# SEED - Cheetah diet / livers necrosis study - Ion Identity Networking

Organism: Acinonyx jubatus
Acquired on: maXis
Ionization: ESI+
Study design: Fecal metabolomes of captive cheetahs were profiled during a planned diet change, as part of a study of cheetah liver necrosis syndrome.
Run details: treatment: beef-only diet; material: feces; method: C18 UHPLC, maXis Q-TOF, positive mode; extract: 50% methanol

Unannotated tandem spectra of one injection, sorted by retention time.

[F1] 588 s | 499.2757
499.275 100
497.384 10
284.813 9
153.004 5

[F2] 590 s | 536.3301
282.280 100
365.170 57
309.108 35
253.043 25
299.306 23
281.298 20
283.285 15
499.279 13
355.066 8
363.788 7
426.798 6
422.234 6
336.805 6
408.784 6
421.227 5
363.175 4
366.166 4
383.178 4
271.056 4
318.792 4
319.776 4
381.800 4
300.311 4
140.068 4
310.113 4

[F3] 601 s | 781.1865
781.189 100
355.071 11
357.070 10
356.069 9
223.062 6
299.061 5
359.027 5
373.098 4
372.100 4
431.091 4
361.028 4
281.051 4
285.011 3
358.068 3
300.060 3
301.063 3
224.064 2
429.091 2
343.015 2
371.103 2
266.999 2
225.061 2
282.051 2
341.021 2
359.065 2
430.092 2
374.097 2
360.030 2
362.032 1
207.032 1
284.813 1
73.048 1
226.053 1
168.058 1
227.045 1
432.083 1

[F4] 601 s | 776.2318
355.070 100
356.071 45
299.063 43
371.101 41
359.029 38
223.064 31
429.088 29
357.069 27
285.010 22
281.052 21
341.019 19
297.083 16
300.065 13
149.046 13
445.121 13
267.000 12
372.104 11
225.045 10
224.066 10
430.086 9
301.062 9
373.096 8
361.030 8
360.030 8
358.070 8
73.048 7
167.055 7
342.022 7
431.087 7
415.036 7
282.051 7
286.012 7
147.065 7
446.118 5
447.123 5
287.011 5

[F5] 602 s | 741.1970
299.062 100
281.051 53
359.030 44
149.045 34
147.066 32
415.036 31
239.095 27
167.056 26
221.086 23
341.018 22
225.044 22
416.040 20
282.052 18
300.064 17
285.009 16
360.030 16
355.071 16
342.020 14
344.977 13
429.089 13
301.062 11
73.048 9
207.032 8
326.970 8
356.069 6
240.094 6
283.045 6
227.037 5
150.044 5
417.040 5
430.088 5
91.058 5
431.078 5
361.025 5
343.013 5
362.026 5

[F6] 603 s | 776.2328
355.071 100
356.071 39
359.028 36
371.102 31
429.088 29
341.016 29
299.062 27
281.051 26
223.062 23
357.070 18
300.062 16
415.035 14
285.011 14
266.996 12
373.091 11
225.043 11
361.028 10
167.057 10
431.086 10
297.085 10
430.092 9
372.097 9
284.813 8
342.022 7
360.029 7
445.118 7
282.058 6
301.060 6
184.889 6
693.992 6
503.113 6
286.009 6
358.064 5
239.099 5
269.001 5
587.549 5

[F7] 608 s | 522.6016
522.598 100
190.899 16
357.144 7
270.318 5
520.271 5
225.044 5

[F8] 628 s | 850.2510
355.070 100
371.101 40
299.062 33
356.072 30
429.087 26
359.029 26
223.063 20
357.068 18
281.052 16
285.009 16
372.102 13
341.018 11
360.030 10
445.120 10
430.091 10
297.084 8
267.001 8
431.085 6
373.094 6
225.044 6
415.036 5
300.060 5
149.046 5
342.021 5
361.023 5
224.065 4
358.069 4
503.105 4
221.084 4
446.122 4
286.011 4
343.015 3
301.060 3
282.053 3
167.055 3
447.121 3

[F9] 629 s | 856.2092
856.207 100
357.069 34
355.070 30
356.070 24
358.068 12
299.062 12
431.088 11
281.051 10
371.102 9
373.098 9
372.105 8
341.021 8
300.063 8
429.088 8
361.026 8
223.064 8
360.024 6
301.061 6
285.009 6
225.061 6
359.034 6
224.066 6
287.011 5
343.016 5
374.104 4
283.045 4
297.082 4
430.090 4
268.999 4
282.049 4
342.018 3
286.012 3
190.904 3
417.038 3
302.066 3
344.016 3

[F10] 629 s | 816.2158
355.070 100
299.062 45
356.071 28
285.008 27
239.096 26
281.049 23
221.086 15
359.033 15
341.012 13
149.047 13
357.073 13
225.040 12
167.057 12
286.011 11
301.052 11
300.064 11
415.034 10
358.067 10
416.034 9
400.986 9
418.999 8
150.044 7
168.057 7
429.088 7
207.034 7
326.970 6
240.098 6
266.995 6
360.032 6
147.064 6
361.026 6
222.084 5
226.045 5
327.970 4
282.052 4
402.993 4

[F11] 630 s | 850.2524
355.070 100
357.070 29
299.062 28
356.069 28
359.030 26
371.102 23
429.089 23
285.011 21
223.063 19
341.019 18
373.097 14
360.031 12
281.053 12
297.080 10
267.001 10
445.120 10
430.083 9
225.045 9
372.100 9
149.045 8
361.024 7
221.087 7
300.058 7
286.010 6
298.086 5
342.016 5
167.055 5
268.000 5
224.066 5
207.033 4
431.090 4
446.124 4
239.097 4
302.059 4
73.049 3
415.039 3

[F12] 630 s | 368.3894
368.389 100
285.010 4

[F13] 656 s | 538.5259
264.268 100
282.280 67
265.271 18
252.268 12
299.305 11
318.787 9
283.283 8
363.795 6
281.299 6
426.796 6
408.782 5
453.789 5
381.800 5
471.796 4
520.510 3
343.826 3
284.293 3
319.798 3
489.801 2
364.785 2
236.237 2
300.314 2
354.809 2
166.122 2
253.271 2
121.099 2
309.104 2

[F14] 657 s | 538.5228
282.279 100
264.269 74
283.281 21
265.271 18
318.793 18
281.294 17
299.305 14
381.799 13
453.785 12
408.791 10
363.790 9
309.104 8
371.162 7
426.800 7
252.269 7
284.285 5
336.805 5
427.806 5
471.795 5
536.611 5
225.044 5
319.792 5
311.299 4
382.793 4
256.261 4
337.811 4
520.518 4

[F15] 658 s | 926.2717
355.071 100
371.100 42
356.072 33
299.061 30
429.090 30
359.029 28
357.070 19
373.097 16
223.066 15
341.018 14
372.100 11
285.011 11
430.091 11
281.049 11
445.122 9
149.046 9
297.082 8
360.030 8
266.999 7
287.004 7
361.026 7
301.059 6
431.090 6
147.067 6
503.105 6
225.045 6
300.060 5
446.122 5
415.037 5
342.017 5
432.092 5
343.014 4
416.039 4
239.096 4
268.982 4
283.049 4

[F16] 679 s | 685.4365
685.437 100
683.446 1

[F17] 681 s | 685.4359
685.436 100
685.297 1

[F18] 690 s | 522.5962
522.601 100
519.266 9
107.968 8
237.115 7
158.966 7
520.262 7
439.218 5

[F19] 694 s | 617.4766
559.519 100
560.519 37
615.580 8
561.522 7
540.015 6
558.015 4
331.951 3
615.451 3
477.990 2
559.360 2
617.475 2
475.997 2
415.975 2
455.991 2
393.973 2
615.503 2
559.418 1
217.073 1
614.430 1

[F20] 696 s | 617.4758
559.518 100
560.520 36
615.581 9
561.521 4
540.000 4
558.014 4
475.997 3
216.925 2
413.977 2
477.991 2
285.949 2
455.990 2

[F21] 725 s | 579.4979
579.495 100
216.924 11
80.950 9
226.951 7
577.478 6
576.415 5
158.965 5
184.890 5
